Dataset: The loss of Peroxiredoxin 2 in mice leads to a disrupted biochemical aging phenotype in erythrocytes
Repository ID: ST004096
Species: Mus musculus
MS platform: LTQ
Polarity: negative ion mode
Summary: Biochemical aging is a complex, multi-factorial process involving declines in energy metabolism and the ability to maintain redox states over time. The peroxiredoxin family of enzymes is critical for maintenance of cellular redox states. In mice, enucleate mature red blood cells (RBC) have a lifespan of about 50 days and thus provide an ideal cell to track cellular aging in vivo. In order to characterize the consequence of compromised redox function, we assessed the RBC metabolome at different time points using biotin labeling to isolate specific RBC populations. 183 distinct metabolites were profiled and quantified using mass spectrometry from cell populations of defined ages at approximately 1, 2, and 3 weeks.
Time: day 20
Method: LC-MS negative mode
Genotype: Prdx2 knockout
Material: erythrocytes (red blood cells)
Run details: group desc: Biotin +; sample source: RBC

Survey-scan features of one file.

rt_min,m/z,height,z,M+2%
2.17,268.1,1.5e3,-,-
2.18,313.6,1.4e3,-,-
2.20,170.2,3.1e3,-,-
2.20,311.2,1.9e3,-,-
2.20,381.2,1.7e3,-,-
2.21,330.6,2.0e3,-,-
2.21,328.2,1.5e3,-,-
2.22,192.1,5.1e3,-,-
2.22,245.0,2.0e3,-,-
2.22,330.9,1.5e3,-,-
2.24,784.2,2.3e3,1,30
2.24,280.4,1.8e3,-,-
2.25,191.1,3.6e3,-,-
2.26,244.8,3.6e3,-,-
2.26,264.2,1.7e3,-,-
2.27,372.7,1.7e3,-,-
2.27,529.8,1.3e3,-,-
2.28,312.4,1.4e3,-,-
2.28,301.8,1.3e3,-,-
2.28,266.5,1.3e3,-,-
2.28,338.9,1.4e3,-,-
2.29,330.0,1.3e3,-,-
2.34,312.7,1.7e3,-,-
2.34,258.6,1.6e3,-,-
2.34,338.4,1.4e3,-,-
2.35,383.2,1.9e3,-,-
2.36,339.5,1.7e3,-,-
2.37,328.9,2.0e3,-,-
2.37,250.3,1.7e3,-,-
2.38,316.5,2.2e3,-,-
2.38,329.4,1.9e3,-,-
2.40,295.2,2.0e3,-,-
2.41,350.3,2.0e3,-,-
2.41,274.2,1.5e3,-,-
2.42,247.0,1.6e3,-,-
2.43,206.2,3.0e3,-,-
2.44,238.1,4.2e3,-,-
2.44,560.9,1.3e3,-,-
2.44,558.9,3.1e3,1,-
2.44,203.0,3.1e3,-,-
2.44,267.2,1.9e3,-,-
2.46,156.4,2.7e3,-,-
2.47,328.9,2.1e3,-,-
2.47,315.0,1.7e3,-,-
2.47,126.2,1.1e4,-,-
2.47,273.1,1.7e3,-,-
2.48,272.1,4.5e3,-,-
2.48,316.0,2.5e3,-,-
2.49,286.4,1.6e3,-,-
2.50,250.7,3.3e3,-,-
2.50,237.1,2.8e3,-,-
2.50,363.1,1.7e3,-,-
2.50,432.9,1.5e3,-,-
2.51,326.8,1.4e3,-,-
2.52,427.2,3.0e3,1,-
2.52,328.5,2.2e3,-,-
2.52,244.3,2.2e3,-,-
2.52,274.6,1.5e3,-,-
2.52,324.8,1.3e3,-,-
2.52,400.7,1.3e3,-,-
2.53,372.6,2.2e3,-,-
2.54,148.1,8.4e3,-,-
2.54,334.6,2.2e3,-,-
2.54,281.3,1.1e4,-,-
2.55,316.5,2.3e3,-,-
2.55,301.0,1.9e3,-,-
2.55,313.2,1.4e3,-,-
2.56,350.7,1.6e3,-,-
2.56,338.6,1.4e3,-,-
2.57,357.1,2.9e3,1,-
2.57,329.2,2.3e3,-,-
2.57,372.9,1.8e3,-,-
2.59,326.6,1.4e3,-,-
2.60,328.6,2.3e3,-,-
2.60,327.3,1.5e3,-,-
2.60,418.2,1.4e3,-,-
2.61,170.2,4.1e3,-,-
2.61,389.3,2.2e3,-,-
2.61,574.1,1.8e3,1,-
2.62,418.5,1.6e3,-,-
2.63,194.2,3.8e3,-,-
2.63,440.6,1.7e3,-,-
2.63,250.2,1.5e3,-,-
2.65,456.7,1.6e3,-,-
2.66,156.4,3.3e3,-,-
2.66,228.3,3.3e3,-,-
2.66,242.5,2.3e3,-,-
2.66,326.9,2.0e3,-,-
2.66,206.5,1.8e3,-,-
2.66,144.4,6.3e3,-,-
2.66,286.7,3.7e3,-,-
2.67,313.5,1.5e3,-,-
2.68,471.4,2.4e3,1,-
2.68,312.5,1.8e3,-,-
2.68,287.2,1.4e3,-,-
2.68,563.4,1.3e3,-,-
2.69,237.1,2.9e3,-,-
2.69,206.1,1.5e3,-,-
2.70,434.5,1.4e3,-,-
2.70,339.2,1.4e3,-,-
2.70,265.1,1.3e3,-,-
2.71,328.8,2.8e3,-,-
2.71,260.0,1.7e3,-,-
2.72,280.6,2.3e3,-,-
2.72,313.2,1.3e3,-,-
2.72,484.2,1.3e3,-,-
2.73,372.4,2.4e3,-,-
2.73,264.5,1.7e3,-,-
2.73,367.3,1.7e3,-,-
2.73,216.2,1.5e3,-,-
2.73,295.2,2.3e3,-,-
2.73,560.0,1.3e3,1,-
2.74,203.1,5.1e3,-,-
2.74,238.2,4.4e3,-,-
2.74,366.5,1.4e3,-,-
2.75,312.4,2.5e3,-,-
2.75,460.2,1.9e3,-,-
2.75,350.2,1.4e3,-,-
2.75,327.9,1.3e3,-,-
2.76,177.1,8.6e3,-,-
2.76,220.2,1.5e3,-,-
2.76,293.1,1.4e3,-,-
2.76,442.6,1.4e3,-,-
2.76,265.1,1.3e3,-,-
2.76,350.7,1.7e3,1,-
2.76,540.9,1.4e3,1,-
2.77,178.2,1.5e4,-,-
2.77,192.1,1.3e3,-,-
2.78,191.2,3.4e3,-,-
2.78,322.7,1.8e3,-,-
2.78,233.1,1.7e3,-,-
2.79,356.7,2.2e3,1,-
2.79,300.4,1.9e3,-,-
2.79,156.2,1.9e3,-,-
2.79,368.7,1.3e3,-,-
2.80,280.4,1.4e3,-,-
2.81,413.3,4.0e3,-,-
2.81,414.2,2.1e3,-,-
2.81,435.3,1.9e3,-,-
2.81,142.3,1.6e3,-,-
2.81,252.4,1.4e3,-,-
2.82,515.4,2.5e3,1,-
2.82,266.4,1.8e3,-,-
2.82,328.0,1.6e3,-,-
2.83,285.3,1.9e3,-,-
2.84,326.4,1.3e3,-,-
2.86,228.9,9.0e3,-,-
2.86,312.5,2.0e3,-,-
2.86,418.6,1.6e3,-,-
2.86,311.3,1.7e3,-,-
2.86,315.7,1.4e3,-,-
2.87,327.3,1.4e3,-,-
2.88,284.3,7.6e3,-,-
2.88,223.1,5.8e3,-,-
2.88,270.2,2.9e3,-,-
2.88,365.6,2.2e3,-,-
2.88,222.3,2.0e3,-,-
2.88,367.2,1.5e3,-,-
2.88,224.1,1.9e3,-,-
2.89,217.1,3.0e3,-,-
2.89,372.6,2.3e3,-,-
2.89,494.7,1.7e3,-,-
2.89,293.9,1.4e3,-,-
2.90,821.0,4.5e3,-,-
2.90,423.2,3.6e3,-,-
2.90,298.0,3.4e3,-,-
2.90,285.1,3.3e3,-,-
2.90,820.1,3.3e3,-,-
2.90,338.6,2.7e3,-,-
2.90,822.9,2.3e3,1,-
2.90,265.3,2.0e3,-,-
2.90,642.1,1.7e3,-,-
2.90,644.0,1.7e3,1,-
2.90,247.8,1.6e3,-,-
2.90,266.4,1.4e3,-,-
2.90,483.1,1.3e3,-,-
2.91,236.0,1.4e4,-,-
2.91,421.1,1.0e4,1,-
2.91,258.9,8.8e3,-,-
2.91,215.2,5.0e3,-,-
2.91,641.9,2.5e3,-,-
2.91,238.2,2.5e3,-,-
2.91,443.0,1.8e3,-,-
2.91,272.3,1.7e3,-,-
2.91,313.2,1.6e3,-,-
2.91,365.3,1.5e3,-,-
2.91,314.4,1.5e3,-,-
2.91,287.2,1.3e3,-,-
2.91,296.1,1.3e3,-,-
2.91,391.1,1.3e3,-,-
2.91,243.2,8.4e3,-,-
2.91,639.9,4.3e3,-,-
2.91,819.0,2.8e3,-,-
2.91,363.3,1.9e3,-,-
2.92,178.2,1.0e4,-,-
2.92,413.2,3.9e3,-,-
2.92,411.1,1.4e3,-,-
2.92,324.4,1.4e3,-,-
2.93,282.1,7.8e3,-,-
2.93,502.6,1.7e3,1,-
2.93,300.2,1.5e3,-,-
2.93,345.3,1.3e3,-,-
2.94,559.4,3.6e3,-,-
2.94,365.5,2.8e3,-,-
2.94,293.4,2.0e3,-,-
2.95,372.0,1.5e3,-,-
2.97,328.4,1.9e3,-,-
2.97,189.1,3.0e3,-,-
2.97,350.5,1.7e3,-,-
2.98,328.8,2.6e3,-,-
3.00,250.8,4.2e3,-,-
3.00,372.7,2.8e3,-,-
3.00,273.1,1.6e3,-,-
3.00,350.8,1.4e3,-,-
3.00,420.2,1.3e3,-,-
3.00,309.2,1.3e3,-,-
3.01,300.5,1.4e3,-,-
3.02,268.2,2.2e3,-,-
3.02,526.1,1.4e3,-,-
3.03,156.5,2.6e3,-,-
3.03,174.2,2.1e3,-,-
3.03,338.7,1.6e3,-,-
3.03,272.8,1.3e3,-,-
3.03,250.2,1.7e3,-,-
3.04,316.8,3.9e3,-,-
3.04,156.2,1.5e3,-,-
3.06,334.6,3.1e3,-,-
3.07,311.2,6.4e3,-,-
3.07,312.1,2.5e3,-,-
3.07,342.8,1.6e3,-,-
3.07,462.2,5.2e3,-,-
3.07,202.3,4.7e3,-,-
3.07,312.4,2.5e3,-,-
3.07,356.8,2.5e3,-,-
3.07,288.0,2.2e3,-,-
3.07,264.2,1.5e3,-,-
3.07,415.2,1.4e3,-,-
3.08,228.1,9.2e3,-,-
3.08,323.4,1.9e3,-,-
3.08,400.9,1.7e3,-,-
3.08,324.8,1.6e3,-,-
3.08,392.6,1.5e3,-,-
3.08,503.9,1.5e3,-,-
3.08,451.0,1.4e3,-,-
3.08,363.2,1.3e3,-,-
3.08,548.4,1.3e3,-,-
3.09,228.9,9.7e3,-,-
3.09,333.6,2.9e3,-,-
3.09,267.1,2.4e3,-,-
3.09,328.2,2.0e3,-,-
3.09,451.3,1.4e3,-,-
3.10,144.3,5.1e3,-,-
3.10,385.1,3.1e3,-,-
3.10,386.3,1.8e3,-,-
3.10,376.8,1.4e3,-,-
3.10,234.2,1.3e3,-,-
3.10,388.8,1.5e3,-,-
3.13,303.6,1.2e4,1,-
3.13,287.7,1.1e4,1,-
3.13,305.6,1.1e4,1,7
3.13,462.2,1.0e4,1,24
3.13,289.8,1.0e4,1,-
3.13,325.8,9.0e3,1,-
3.13,509.0,8.5e3,1,-
3.13,327.9,5.8e3,-,-
3.13,280.1,5.3e3,-,-
3.13,289.2,4.3e3,-,-
3.13,329.0,3.8e3,-,-
3.13,261.2,2.9e3,-,-
3.13,339.4,2.3e3,-,-
3.13,773.9,2.3e3,1,-
3.13,773.5,2.0e3,1,-
3.14,511.0,5.5e3,1,-
3.14,507.0,5.5e3,-,-
3.14,304.9,4.7e3,-,-
3.14,154.2,2.8e3,-,-
3.14,775.7,2.7e3,-,-
3.14,301.1,2.4e3,-,-
3.14,341.8,2.3e3,-,-
3.14,339.8,1.9e3,-,-
3.14,329.7,1.6e3,-,-
3.14,417.2,1.5e3,-,-
3.14,771.7,1.3e3,-,-
3.14,429.1,1.3e3,-,-
3.15,316.5,3.7e3,-,-
3.15,303.0,3.1e3,-,-
3.15,647.4,2.2e3,-,-
3.15,229.2,5.2e3,-,-
3.15,385.2,3.5e3,-,-
3.15,302.0,1.7e3,-,-
3.15,386.2,1.6e3,-,-
3.17,330.5,2.6e3,-,-
3.17,315.1,1.7e3,-,-
3.19,363.4,2.3e3,-,-
3.19,174.2,2.0e3,-,-
3.19,250.4,1.6e3,-,-
3.19,341.0,1.6e3,-,-
3.20,174.1,1.8e3,-,-
3.21,372.7,1.8e3,-,-
3.21,156.4,2.6e3,-,-
3.21,456.5,1.5e3,-,-
3.21,326.5,1.4e3,-,-
3.21,478.3,1.4e3,-,-
3.22,374.7,2.0e3,-,-
3.22,338.3,1.6e3,-,-
3.22,494.8,1.6e3,-,-
3.23,192.2,2.2e3,-,-
3.23,314.3,1.5e3,-,-
3.23,417.1,1.4e3,-,-
3.24,385.1,3.4e3,-,-
3.24,691.5,2.4e3,1,25
3.25,439.6,1.6e3,-,-
3.25,378.7,1.4e3,-,-
3.25,518.0,1.7e3,-,-
3.26,197.0,7.7e3,-,-
3.26,350.6,1.8e3,-,-
3.26,290.5,1.5e3,-,-
3.26,394.9,1.4e3,-,-
3.27,202.3,4.0e3,-,-
3.27,372.9,2.3e3,-,-
3.27,418.5,1.9e3,-,-
3.27,435.9,1.7e3,-,-
3.27,501.4,1.5e3,-,-
3.28,267.1,2.8e3,-,-
3.28,327.3,1.9e3,-,-
3.28,265.1,1.7e3,-,-
3.28,328.7,2.8e3,-,-
3.28,203.1,2.3e3,-,-
3.28,326.8,2.0e3,-,-
3.28,240.1,1.9e3,-,-
3.28,537.8,1.4e3,-,-
3.28,431.6,1.3e3,-,-
3.29,286.6,2.5e3,-,-
3.29,367.4,1.5e3,-,-
3.29,386.9,1.3e3,-,-
3.30,338.5,2.0e3,-,-
3.30,433.8,1.7e3,-,-
3.30,272.3,1.7e3,-,-
3.31,440.5,2.9e3,-,-
3.31,526.2,2.0e3,-,-
3.31,544.5,1.3e3,-,-
3.31,363.0,1.6e3,-,-
3.31,342.1,1.5e3,-,-
3.31,354.4,1.4e3,-,-
3.31,361.1,1.3e3,-,-
3.31,326.3,1.3e3,-,-
3.32,518.4,1.5e3,-,-
3.32,313.4,1.4e3,-,-
3.33,360.6,1.6e3,-,-
3.33,432.7,1.6e3,-,-
3.33,652.5,1.4e3,-,-
3.34,264.9,1.5e3,-,-
3.35,208.1,5.7e3,-,-
3.35,506.5,1.5e3,-,-
3.36,252.1,6.8e3,-,-
3.36,434.7,1.7e3,-,-
3.36,416.8,1.6e3,-,-
3.36,302.1,1.3e3,-,-
3.37,142.2,4.9e3,-,-
3.37,561.7,1.5e3,-,-
3.37,462.4,1.5e3,-,-
3.37,292.2,1.5e3,-,-
3.37,430.1,2.6e3,-,-
3.37,326.4,1.9e3,-,-
3.37,417.7,1.7e3,-,-
3.37,363.5,1.6e3,-,-
3.38,328.3,3.0e3,-,-
3.38,250.2,2.0e3,-,-
3.38,296.4,1.5e3,-,-
3.38,556.3,1.3e3,-,-
3.39,372.7,2.7e3,-,-
3.39,396.7,2.0e3,-,-
3.39,287.0,1.9e3,-,-
3.39,350.3,1.8e3,-,-
3.39,502.6,1.7e3,-,-
3.39,266.3,1.5e3,-,-
3.39,441.4,1.5e3,-,-
3.39,601.9,1.4e3,-,-
3.40,460.2,3.9e3,-,-
3.40,329.6,2.4e3,-,-
3.40,482.2,1.6e3,-,-
3.40,208.1,5.7e3,-,-
3.40,313.2,4.2e3,-,-
3.40,339.4,2.0e3,-,-
3.40,399.0,1.3e3,-,-
3.41,223.1,1.9e3,-,-
3.41,366.5,1.5e3,-,-
3.41,362.5,1.4e3,-,-
3.41,525.6,1.3e3,-,-
3.41,472.7,1.3e3,-,-
3.42,328.7,2.3e3,-,-
3.42,612.4,1.3e3,-,-
3.43,432.1,5.8e3,1,-
3.43,434.4,2.5e3,-,-
3.43,430.6,1.4e3,-,-
3.43,528.1,1.4e3,1,-
3.43,538.4,1.3e3,-,-
3.44,240.2,2.5e3,-,-
3.44,342.5,1.5e3,-,-
3.44,572.1,1.4e3,1,-
